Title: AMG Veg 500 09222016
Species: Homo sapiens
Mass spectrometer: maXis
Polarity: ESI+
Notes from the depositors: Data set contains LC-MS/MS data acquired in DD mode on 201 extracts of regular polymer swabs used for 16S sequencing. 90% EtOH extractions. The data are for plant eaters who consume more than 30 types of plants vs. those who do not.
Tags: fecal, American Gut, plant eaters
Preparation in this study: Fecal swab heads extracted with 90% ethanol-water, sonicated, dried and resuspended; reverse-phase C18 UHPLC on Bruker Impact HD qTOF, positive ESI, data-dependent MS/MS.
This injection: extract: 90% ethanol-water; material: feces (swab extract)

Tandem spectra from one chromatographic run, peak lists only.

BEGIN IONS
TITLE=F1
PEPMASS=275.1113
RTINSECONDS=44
275.1098 999
217.1023 59
89.0640 54
176.0244 53
215.0822 50
186.0746 47
111.0742 45
113.1329 45
186.0178 44
92.0754 42
133.1001 42
176.0782 42
175.1234 41
186.1151 41
154.9623 35
226.0875 35
260.1447 35
142.1018 34
243.0188 32
250.1714 29
97.0290 28
162.1276 25
167.0083 15
186.1714 14
87.0327 12
END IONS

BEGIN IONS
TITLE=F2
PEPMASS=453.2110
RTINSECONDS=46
453.2113 999
451.2193 429
393.2159 112
133.0855 47
451.1217 27
394.2204 22
261.1407 21
103.0452 20
177.1113 20
203.0515 19
349.1053 18
94.0665 18
349.1849 17
421.5002 17
123.1176 17
87.0503 16
112.0415 16
345.0193 15
411.2826 14
450.2398 14
130.0868 13
167.0601 13
258.0180 13
138.0447 13
450.7491 12
228.0912 12
331.2148 12
231.0736 11
END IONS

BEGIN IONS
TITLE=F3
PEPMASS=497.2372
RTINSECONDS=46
497.2367 999
495.2441 360
437.2350 103
495.1473 38
146.0780 27
177.1246 22
282.0352 20
164.1071 18
175.1373 18
469.1730 17
86.0990 16
152.0055 16
474.9840 16
103.0370 16
166.0554 15
208.0332 15
217.1029 15
122.0993 15
229.9769 15
257.0826 14
494.7672 14
124.0768 13
173.1210 13
402.1810 13
186.9289 12
102.9921 12
453.1854 12
173.0792 11
END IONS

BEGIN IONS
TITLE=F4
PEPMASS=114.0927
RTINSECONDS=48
114.0931 999
90.9504 103
92.9421 32
91.0794 26
108.9640 23
96.0792 16
END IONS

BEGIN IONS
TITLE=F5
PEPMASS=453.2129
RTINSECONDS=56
453.2107 999
451.2178 736
393.2100 91
89.0613 79
188.0733 39
451.1390 37
133.0845 33
87.0451 31
450.7542 30
451.0925 30
182.0922 28
150.0589 27
181.1063 25
450.2561 25
177.1169 24
234.0144 24
85.0719 23
295.1612 22
246.0901 22
260.0379 21
388.1972 21
90.0580 21
229.1435 21
133.0606 20
240.0493 20
394.2164 20
102.0659 20
244.0866 20
END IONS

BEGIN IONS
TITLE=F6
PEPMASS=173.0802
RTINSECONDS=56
173.0801 999
148.9781 144
113.9629 136
137.0279 131
100.0788 128
104.0123 115
155.9663 107
115.0915 102
168.9584 94
126.0941 89
150.0138 86
139.1430 84
131.9736 76
128.0688 73
132.0042 71
126.0463 68
103.9507 65
END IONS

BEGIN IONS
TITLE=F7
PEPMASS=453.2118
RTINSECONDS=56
453.2113 999
451.2175 596
393.2096 104
394.2152 76
132.0998 35
409.1786 25
393.3168 24
146.0702 21
322.9430 20
163.0368 20
190.0697 20
133.0884 19
160.0987 19
306.9829 19
162.0578 18
255.2391 17
284.0642 17
450.7730 17
165.0554 16
233.0678 16
192.9790 15
237.9524 15
450.2328 15
303.1121 14
331.1781 14
396.0473 14
414.1588 14
105.0716 13
END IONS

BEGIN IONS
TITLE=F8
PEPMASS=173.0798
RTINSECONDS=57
173.0796 999
150.0176 236
144.9839 90
146.0599 90
90.0734 85
122.0169 80
131.0817 80
131.9524 80
132.0009 73
126.9715 70
162.9962 63
101.0752 60
149.9389 60
116.0747 55
167.9572 55
137.0843 28
END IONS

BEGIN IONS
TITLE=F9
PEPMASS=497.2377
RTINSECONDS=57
497.2367 999
495.2438 611
437.2342 60
438.2313 52
494.7726 39
355.9553 31
163.0995 30
358.9166 27
331.1709 27
439.2414 27
321.0978 26
205.0202 24
415.2774 24
289.0823 24
129.0810 22
179.1261 22
190.9551 22
111.0746 21
206.0626 21
217.0295 21
282.0460 21
221.1083 21
285.1237 21
176.9854 19
227.0609 19
309.1827 19
204.1007 18
338.7782 18
END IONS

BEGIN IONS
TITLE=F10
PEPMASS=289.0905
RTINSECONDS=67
289.0916 999
155.0509 142
227.9642 91
157.0242 73
191.1200 73
254.0791 71
177.0442 67
227.0838 65
130.0836 63
149.0982 63
114.0643 61
265.0983 61
204.9431 59
233.0697 59
86.0057 55
215.9947 55
221.0697 53
231.0925 53
183.1423 51
227.0376 51
287.1389 51
212.9654 49
287.1576 49
90.9482 45
273.0932 41
157.0461 34
END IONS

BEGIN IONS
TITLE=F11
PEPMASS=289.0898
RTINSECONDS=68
289.0891 999
271.2356 114
140.1200 103
110.9801 93
286.8378 88
248.2354 84
175.1240 82
177.0083 80
146.0619 77
205.0923 75
210.9233 75
204.9487 73
231.1405 73
134.9874 71
183.1744 65
264.9085 65
192.9770 62
226.1305 56
272.1960 56
225.2111 50
156.9935 45
188.1039 45
195.0527 45
151.0208 43
185.9825 43
285.7378 39
242.2437 28
END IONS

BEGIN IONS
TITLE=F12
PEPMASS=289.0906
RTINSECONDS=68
289.0905 999
241.1225 107
271.2308 107
155.0518 95
112.0919 86
132.0247 86
149.1335 79
218.9606 79
175.9870 77
247.1367 77
246.9121 74
287.0739 74
227.2014 67
228.0468 65
243.0687 65
214.0370 63
232.0932 63
231.0911 58
85.1015 56
121.0669 56
205.9855 51
227.0458 49
264.0250 44
END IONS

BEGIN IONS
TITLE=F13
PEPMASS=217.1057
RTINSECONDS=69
217.1050 999
144.0840 371
85.0299 177
162.9767 160
211.9878 150
193.1276 137
148.0547 117
175.9751 117
194.9959 117
94.9811 114
88.1146 104
174.9712 90
154.9429 80
95.0855 77
183.0021 77
186.9406 77
195.9332 74
128.1123 63
197.0299 63
193.9227 60
194.9457 47
END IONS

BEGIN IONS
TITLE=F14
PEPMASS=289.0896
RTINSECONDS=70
289.0895 999
139.0134 189
178.0355 189
218.0803 173
135.9634 153
203.9109 150
221.0733 150
132.0559 145
245.9662 142
86.0966 138
109.1006 134
149.0614 126
107.9475 122
161.0143 118
227.0825 114
213.1258 110
225.9132 110
227.1978 106
186.1528 102
204.9242 102
264.9181 94
132.9612 90
182.0325 90
286.7452 90
287.1213 90
227.8910 87
254.0904 83
203.0228 75
END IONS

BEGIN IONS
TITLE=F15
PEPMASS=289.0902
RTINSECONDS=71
289.0906 999
85.1044 132
107.0900 129
208.0767 121
257.9097 116
109.0976 110
134.9745 110
231.0871 107
246.0082 105
171.1522 102
190.9866 102
87.1105 94
113.9657 94
140.0675 91
192.0089 88
234.9513 88
265.0804 83
145.0968 80
155.0131 77
264.9159 77
87.0438 74
140.0377 72
287.1475 61
284.0254 33
END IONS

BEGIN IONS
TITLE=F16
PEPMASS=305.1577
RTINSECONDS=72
305.1600 999
230.0403 102
212.1327 91
123.0247 87
285.1472 85
129.1029 81
263.8853 77
264.8981 73
243.0828 68
119.9975 66
287.1039 66
126.0558 64
204.9450 62
186.0024 60
239.9973 60
263.9094 58
123.1072 56
189.0220 56
303.1021 54
240.0222 52
275.9911 52
303.1275 50
246.0507 39
285.2655 33
303.1695 27
END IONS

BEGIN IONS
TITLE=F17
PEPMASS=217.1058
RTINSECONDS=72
217.1031 999
170.9142 122
205.0458 106
96.0711 98
154.1254 98
158.0835 98
137.0954 93
205.9966 90
201.9971 77
118.9454 74
144.0786 74
156.0276 72
155.0685 61
205.9402 58
181.1501 56
END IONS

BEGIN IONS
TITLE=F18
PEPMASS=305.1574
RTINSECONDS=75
305.1563 999
303.1472 115
263.9084 88
295.1173 58
172.0970 45
281.9148 40
231.9930 38
122.0622 34
103.0818 32
277.1560 32
204.0652 31
216.1427 31
248.9314 30
303.2679 30
245.1799 29
249.0277 29
130.1618 28
254.0714 27
297.1639 27
207.0521 26
264.9035 24
107.0691 23
262.1034 23
203.1402 21
226.0835 21
266.0085 21
134.9888 20
188.9854 20
END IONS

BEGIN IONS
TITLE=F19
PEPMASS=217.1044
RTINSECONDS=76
217.1050 999
144.0813 189
142.0641 130
83.0716 126
152.9345 126
151.0024 118
204.0179 118
170.1489 115
150.0490 104
207.8658 100
159.9984 92
171.0889 55
END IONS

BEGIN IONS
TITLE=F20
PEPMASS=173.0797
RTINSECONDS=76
173.0795 999
150.0168 228
143.9987 214
102.9730 169
153.9609 164
131.9576 160
158.0314 146
126.9714 137
130.9669 132
162.0105 132
128.0698 123
131.9270 110
161.1131 55
END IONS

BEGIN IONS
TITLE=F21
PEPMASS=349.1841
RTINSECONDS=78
349.1807 999
327.1652 121
309.1111 119
269.0866 99
306.8037 99
199.0470 89
269.9674 84
135.1163 82
304.1627 82
347.2124 69
274.0012 67
95.8767 62
309.8023 62
301.1018 59
171.0133 57
173.1181 55
137.0337 47
322.7903 45
313.0650 37
327.1014 37
END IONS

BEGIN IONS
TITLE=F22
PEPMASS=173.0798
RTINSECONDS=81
173.0819 999
150.0169 465
126.9746 260
162.0039 246
149.9365 237
108.0792 190
89.0595 172
132.0072 167
143.9786 139
148.9735 135
158.0621 135
149.9684 125
102.9705 112
117.8582 84
131.9282 84
167.9741 51
END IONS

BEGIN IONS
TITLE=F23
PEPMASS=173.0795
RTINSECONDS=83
173.0792 999
84.9595 262
99.0063 245
137.9695 137
97.0067 125
107.9512 111
118.9850 108
156.1140 105
125.9878 97
148.9773 97
162.0073 94
169.1465 94
87.0459 91
125.9626 91
126.9833 91
168.0241 91
131.9324 83
139.0751 65
150.0148 65
108.9159 63
126.0946 57
119.0330 37
END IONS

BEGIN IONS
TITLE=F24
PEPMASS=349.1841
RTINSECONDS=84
349.1831 999
184.0440 112
201.0524 92
253.0661 87
199.0019 78
339.2108 78
169.0990 76
179.0609 72
347.1735 72
207.0579 71
262.9371 71
347.1523 67
181.0017 63
159.0409 62
107.0853 58
313.0807 58
332.1322 58
132.0492 56
285.0396 56
334.1180 56
289.1720 54
205.0193 53
228.0212 53
229.1010 53
286.9333 53
278.0747 51
163.0307 49
275.1093 49
END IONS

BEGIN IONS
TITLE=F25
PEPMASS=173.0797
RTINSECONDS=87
173.0798 999
84.9616 398
150.0139 207
136.9591 186
122.0188 182
144.9969 182
100.9919 152
132.0047 152
101.0622 127
118.0892 106
113.0980 102
149.9404 102
109.0666 93
126.1039 59
165.0065 47
END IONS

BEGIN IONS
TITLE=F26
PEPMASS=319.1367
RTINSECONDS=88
319.1353 999
109.0284 101
177.0160 96
223.0277 94
257.1683 91
261.1260 89
293.1332 87
211.0895 84
317.1531 84
160.0953 82
210.0397 82
121.0269 79
179.0326 79
154.0550 77
257.0953 77
291.1646 77
221.0288 75
180.9979 72
162.0447 70
265.0725 70
168.0822 67
185.0308 67
195.0339 67
205.0208 67
172.1337 63
186.9656 63
317.1877 60
115.9622 58
END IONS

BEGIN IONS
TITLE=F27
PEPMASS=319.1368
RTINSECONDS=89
319.1379 999
255.2357 131
181.1208 112
254.1730 112
177.0198 106
89.0501 98
209.0722 93
286.1075 93
290.1518 93
317.2427 93
301.1131 90
196.1006 87
263.1407 87
181.0370 85
227.0015 85
241.0249 85
205.1124 82
116.9666 76
124.9881 76
149.0470 76
232.0457 76
245.9500 76
266.9128 74
132.0517 71
253.1002 71
235.0929 68
245.0898 68
133.1025 63
END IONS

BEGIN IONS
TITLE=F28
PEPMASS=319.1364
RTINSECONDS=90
319.1321 999
289.9941 242
211.0859 235
212.0795 180
150.9642 165
127.9946 158
243.9178 154
245.1546 154
207.0606 151
171.0745 125
197.1214 125
243.0730 125
166.9298 121
206.0037 121
270.9085 118
125.9612 110
237.0062 110
317.1049 103
186.8766 99
163.9190 92
174.0531 88
219.1044 88
147.0509 84
183.0562 84
303.1422 84
247.1091 81
266.9113 77
259.0859 73
END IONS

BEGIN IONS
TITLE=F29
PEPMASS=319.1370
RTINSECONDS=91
319.1377 999
135.0924 118
237.0714 118
86.0970 112
254.9211 112
133.0796 106
188.8946 106
95.0847 103
131.9840 95
169.0742 95
211.0919 95
235.0035 95
317.2216 95
163.0282 89
170.0466 89
261.1306 89
273.9608 89
161.0259 86
276.0543 86
177.0228 83
178.0126 83
178.9995 83
83.0875 80
150.0968 80
227.1964 80
189.0620 77
317.1695 65
275.0315 59
END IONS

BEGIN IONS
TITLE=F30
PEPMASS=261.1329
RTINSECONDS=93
261.1294 999
188.0724 131
170.0631 119
259.1171 96
175.0475 75
228.9102 75
217.0593 72
215.0934 68
218.9924 65
207.0592 58
202.9973 56
213.9216 54
206.9874 42
END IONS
